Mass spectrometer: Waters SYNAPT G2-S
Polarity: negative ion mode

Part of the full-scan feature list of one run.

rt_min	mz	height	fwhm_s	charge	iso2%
1.80	443.116	1.4e3	6	-	-
1.80	273.145	1.3e3	10	-	-
1.80	200.092	1.3e3	10	-	-
1.80	314.135	9.3e2	10	-	-
1.80	519.129	9.0e2	6	-	-
1.80	195.031	7.9e2	6	-	-
1.82	509.057	2.4e3	6	-	-
1.82	165.056	2.3e3	6	-	-
1.82	124.040	1.9e3	9	-	-
1.82	236.057	1.9e3	6	-	-
1.82	304.012	1.7e3	4	-	-
1.82	388.123	1.5e3	3	-	-
1.82	309.119	1.4e3	6	-	-
1.82	196.061	1.3e3	5	-	-
1.82	342.130	1.3e3	5	-	-
1.82	487.154	1.1e3	8	-	-
1.82	387.091	6.8e2	16	-	-
1.82	435.022	6.3e2	10	-	-
1.82	391.122	6.1e2	13	-	-
1.82	230.103	5.5e2	8	-	-
1.82	419.026	4.9e2	6	-	-
1.84	322.095	2.6e3	5	-	-
1.84	333.027	2.5e3	6	-	-
1.84	275.112	2.3e3	8	-	-
1.84	193.035	1.8e3	8	-	-
1.84	347.091	1.8e3	5	-	-
1.84	227.055	1.8e3	8	-	-
1.84	301.139	1.7e3	6	-	-
1.84	281.113	1.6e3	4	-	-
1.84	288.017	1.3e3	13	-	-
1.84	350.086	1.1e3	11	-	-
1.84	337.109	1.0e3	8	-	-
1.84	389.071	1.0e3	9	-	-
1.84	321.063	9.8e2	7	-	-
1.84	443.162	8.3e2	7	-	-
1.84	415.120	5.9e2	11	-	-
1.87	495.147	3.3e3	4	-	-
1.87	270.108	3.1e3	5	-	-
1.87	241.035	3.1e3	5	-	-
1.87	313.055	2.5e3	5	-	-
